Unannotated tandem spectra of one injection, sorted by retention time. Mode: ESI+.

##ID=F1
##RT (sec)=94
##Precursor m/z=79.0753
m/z|rel_int
63.9978|1.00
61.0107|0.37
62.0186|0.08
62.9900|0.03
END

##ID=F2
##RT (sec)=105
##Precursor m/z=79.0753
m/z|rel_int
63.9978|1.00
61.0107|0.37
62.0186|0.08
62.9900|0.03
END

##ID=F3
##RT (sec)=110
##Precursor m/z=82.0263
m/z|rel_int
80.0575|1.00
73.9123|0.49
54.0858|0.47
END

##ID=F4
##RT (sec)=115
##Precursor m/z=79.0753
m/z|rel_int
63.9978|1.00
61.0108|0.37
62.0186|0.08
62.9900|0.03
END

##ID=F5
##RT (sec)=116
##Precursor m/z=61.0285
m/z|rel_int
61.0398|1.00
61.0478|0.45
61.0285|0.26
61.0842|0.06
61.0780|0.01
END

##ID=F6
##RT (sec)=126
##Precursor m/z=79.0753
m/z|rel_int
63.9978|1.00
61.0107|0.34
62.0185|0.08
62.9900|0.03
END

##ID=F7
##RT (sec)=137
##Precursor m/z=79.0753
m/z|rel_int
63.9978|1.00
61.0107|0.35
62.0186|0.09
62.9900|0.04
END

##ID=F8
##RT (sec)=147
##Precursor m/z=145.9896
m/z|rel_int
128.0705|1.00
100.0758|0.93
118.0650|0.82
98.0601|0.75
113.9636|0.71
131.9742|0.67
57.0336|0.66
101.0598|0.47
80.0495|0.36
82.0651|0.36
145.9895|0.30
68.0495|0.29
144.1037|0.29
72.9369|0.27
END

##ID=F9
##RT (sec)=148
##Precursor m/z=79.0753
m/z|rel_int
63.9978|1.00
61.0107|0.36
62.0186|0.07
62.9900|0.03
END

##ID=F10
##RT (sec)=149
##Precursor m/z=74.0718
m/z|rel_int
56.0496|1.00
57.0336|0.22
57.0700|0.02
END

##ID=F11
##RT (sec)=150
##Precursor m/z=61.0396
m/z|rel_int
61.0398|1.00
61.0479|0.51
61.0285|0.16
61.0842|0.09
61.0780|0.01
END

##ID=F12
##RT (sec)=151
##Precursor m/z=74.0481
m/z|rel_int
56.0496|1.00
57.0336|0.25
57.0700|0.02
56.9294|0.01
END

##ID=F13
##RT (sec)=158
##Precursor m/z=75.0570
m/z|rel_int
75.0552|1.00
58.0289|0.72
57.0530|0.22
57.0335|0.12
54.0702|0.04
62.5043|0.04
67.6291|0.03
61.9150|0.03
END

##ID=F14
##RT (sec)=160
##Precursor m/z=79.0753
m/z|rel_int
63.9978|1.00
61.0107|0.35
62.0186|0.08
62.9899|0.03
END

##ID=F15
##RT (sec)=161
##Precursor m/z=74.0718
m/z|rel_int
56.0496|1.00
57.0336|0.15
57.0700|0.06
END

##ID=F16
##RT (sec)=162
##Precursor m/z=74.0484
m/z|rel_int
56.0496|1.00
57.0336|0.17
57.0700|0.05
51.9651|0.03
66.0017|0.03
END

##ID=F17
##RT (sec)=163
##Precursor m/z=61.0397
m/z|rel_int
61.0398|1.00
61.0478|0.53
61.0285|0.29
61.0842|0.08
61.0780|0.02
END

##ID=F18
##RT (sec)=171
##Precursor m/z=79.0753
m/z|rel_int
63.9978|1.00
61.0107|0.33
62.0186|0.08
62.9900|0.04
END

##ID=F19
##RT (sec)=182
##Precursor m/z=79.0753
m/z|rel_int
63.9978|1.00
61.0107|0.35
62.0186|0.07
62.9900|0.03
END

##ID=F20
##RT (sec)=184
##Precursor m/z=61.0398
m/z|rel_int
61.0398|1.00
55.9413|0.01
END

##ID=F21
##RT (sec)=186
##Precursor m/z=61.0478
m/z|rel_int
61.0398|1.00
61.0478|0.55
61.0286|0.30
61.0843|0.08
END

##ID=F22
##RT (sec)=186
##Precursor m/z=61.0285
m/z|rel_int
61.0398|1.00
61.0478|0.41
61.0285|0.25
61.0842|0.08
61.0649|0.06
61.0779|0.01
END

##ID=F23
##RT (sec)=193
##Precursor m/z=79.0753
m/z|rel_int
63.9978|1.00
61.0108|0.33
62.0186|0.07
62.9900|0.03
END

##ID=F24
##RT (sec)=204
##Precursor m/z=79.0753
m/z|rel_int
63.9978|1.00
61.0108|0.33
62.0186|0.07
62.9900|0.04
END

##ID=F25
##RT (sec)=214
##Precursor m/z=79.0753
m/z|rel_int
63.9978|1.00
61.0107|0.38
62.0186|0.08
62.9900|0.04
END

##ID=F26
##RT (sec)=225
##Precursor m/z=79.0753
m/z|rel_int
63.9978|1.00
61.0107|0.34
62.0186|0.08
62.9900|0.02
END

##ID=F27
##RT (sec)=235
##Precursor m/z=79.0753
m/z|rel_int
63.9978|1.00
61.0107|0.34
62.0186|0.08
62.9900|0.03
END

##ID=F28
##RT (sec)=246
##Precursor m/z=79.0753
m/z|rel_int
63.9978|1.00
61.0108|0.34
62.0185|0.08
62.9900|0.04
END

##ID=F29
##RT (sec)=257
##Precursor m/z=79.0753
m/z|rel_int
63.9978|1.00
61.0107|0.37
62.0185|0.08
62.9900|0.04
END

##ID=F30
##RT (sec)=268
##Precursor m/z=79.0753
m/z|rel_int
63.9978|1.00
61.0108|0.35
62.0186|0.09
62.9900|0.03
END

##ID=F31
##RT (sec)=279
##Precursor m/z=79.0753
m/z|rel_int
63.9978|1.00
61.0108|0.35
62.0186|0.08
62.9900|0.03
END

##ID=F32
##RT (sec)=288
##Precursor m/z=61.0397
m/z|rel_int
61.0398|1.00
61.0478|0.61
61.0285|0.31
61.0842|0.07
61.0779|0.01
END

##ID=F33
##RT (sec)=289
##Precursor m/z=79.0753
m/z|rel_int
63.9978|1.00
61.0107|0.36
62.0186|0.09
62.9900|0.03
END

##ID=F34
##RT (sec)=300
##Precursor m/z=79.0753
m/z|rel_int
63.9978|1.00
61.0107|0.36
62.0186|0.08
62.9900|0.04
END

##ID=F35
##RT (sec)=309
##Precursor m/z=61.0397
m/z|rel_int
61.0398|1.00
61.0478|0.50
61.0285|0.32
61.0649|0.08
61.0842|0.08
61.0778|0.02
END

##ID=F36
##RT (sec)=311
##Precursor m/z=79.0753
m/z|rel_int
63.9978|1.00
61.0107|0.35
62.0185|0.07
62.9899|0.03
END

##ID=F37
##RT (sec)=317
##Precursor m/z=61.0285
m/z|rel_int
61.0285|1.00
50.9731|0.02
57.9366|0.02
END

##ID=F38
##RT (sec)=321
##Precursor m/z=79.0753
m/z|rel_int
63.9978|1.00
61.0107|0.36
62.0185|0.08
62.9900|0.04
END

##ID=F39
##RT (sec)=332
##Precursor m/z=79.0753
m/z|rel_int
63.9978|1.00
61.0107|0.33
62.0185|0.07
62.9899|0.03
END

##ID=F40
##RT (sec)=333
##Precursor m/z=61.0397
m/z|rel_int
61.0398|1.00
61.0478|0.44
61.0285|0.28
61.0649|0.07
61.0842|0.07
END

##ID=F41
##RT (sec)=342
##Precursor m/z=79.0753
m/z|rel_int
63.9978|1.00
61.0107|0.35
62.0186|0.08
62.9900|0.03
END

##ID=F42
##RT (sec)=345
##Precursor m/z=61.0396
m/z|rel_int
61.0398|1.00
61.0478|0.39
61.0285|0.26
61.0842|0.06
61.0649|0.05
61.0779|0.01
END

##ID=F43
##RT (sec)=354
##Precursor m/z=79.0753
m/z|rel_int
63.9978|1.00
61.0107|0.36
62.0185|0.07
62.9899|0.03
END

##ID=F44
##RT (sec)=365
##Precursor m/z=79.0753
m/z|rel_int
63.9978|1.00
61.0108|0.36
62.0186|0.09
62.9900|0.04
END

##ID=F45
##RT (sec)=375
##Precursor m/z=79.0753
m/z|rel_int
63.9978|1.00
61.0107|0.35
62.0185|0.09
62.9899|0.04
END

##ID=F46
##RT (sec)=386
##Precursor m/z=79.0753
m/z|rel_int
63.9978|1.00
61.0107|0.35
62.0185|0.08
62.9900|0.03
END

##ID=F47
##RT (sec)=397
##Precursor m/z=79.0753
m/z|rel_int
63.9978|1.00
61.0107|0.34
62.0185|0.09
62.9899|0.03
END

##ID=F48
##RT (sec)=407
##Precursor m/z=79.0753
m/z|rel_int
63.9978|1.00
61.0107|0.33
62.0185|0.08
62.9900|0.03
END

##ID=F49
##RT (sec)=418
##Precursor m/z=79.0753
m/z|rel_int
63.9978|1.00
61.0107|0.35
62.0186|0.07
62.9900|0.04
END

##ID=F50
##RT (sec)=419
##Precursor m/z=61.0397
m/z|rel_int
61.0397|1.00
61.0478|0.47
61.0285|0.27
61.0842|0.07
61.0649|0.07
61.0778|0.01
61.0870|0.01
END

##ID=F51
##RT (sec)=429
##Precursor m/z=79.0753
m/z|rel_int
63.9978|1.00
61.0107|0.36
62.0185|0.08
62.9899|0.04
END

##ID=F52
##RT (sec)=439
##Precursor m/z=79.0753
m/z|rel_int
63.9978|1.00
61.0107|0.36
62.0185|0.08
62.9900|0.03
END

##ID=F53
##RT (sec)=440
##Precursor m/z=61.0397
m/z|rel_int
61.0398|1.00
61.0478|0.56
61.0285|0.33
61.0842|0.09
61.0779|0.02
END

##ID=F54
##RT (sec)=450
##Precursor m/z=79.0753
m/z|rel_int
63.9978|1.00
61.0108|0.36
62.0186|0.08
62.9900|0.04
END

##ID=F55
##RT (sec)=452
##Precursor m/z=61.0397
m/z|rel_int
61.0398|1.00
61.0478|0.62
61.0285|0.32
61.0842|0.10
61.0779|0.02
END

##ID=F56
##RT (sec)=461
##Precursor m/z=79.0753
m/z|rel_int
63.9978|1.00
61.0107|0.35
62.0185|0.08
62.9900|0.04
END

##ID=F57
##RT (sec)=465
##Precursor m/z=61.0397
m/z|rel_int
61.0398|1.00
61.0478|0.55
61.0285|0.28
61.0842|0.10
61.0649|0.08
61.0778|0.02
END

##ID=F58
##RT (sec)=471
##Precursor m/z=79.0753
m/z|rel_int
63.9978|1.00
61.0107|0.37
62.0186|0.09
62.9900|0.04
END

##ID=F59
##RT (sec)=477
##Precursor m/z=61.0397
m/z|rel_int
61.0398|1.00
61.0478|0.54
61.0285|0.27
61.0842|0.11
61.0648|0.09
61.0780|0.02
END

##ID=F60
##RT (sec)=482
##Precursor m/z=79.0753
m/z|rel_int
63.9978|1.00
61.0107|0.35
62.0186|0.09
62.9900|0.03
END

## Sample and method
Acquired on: Q Exactive HF
Preparation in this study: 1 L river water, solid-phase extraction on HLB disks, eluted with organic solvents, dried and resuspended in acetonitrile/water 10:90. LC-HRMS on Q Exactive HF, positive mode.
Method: LC-HRMS Q Exactive HF, positive mode
Extract: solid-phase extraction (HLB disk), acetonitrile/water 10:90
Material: river surface water
Setting: river, Luxembourg monitoring
Dataset: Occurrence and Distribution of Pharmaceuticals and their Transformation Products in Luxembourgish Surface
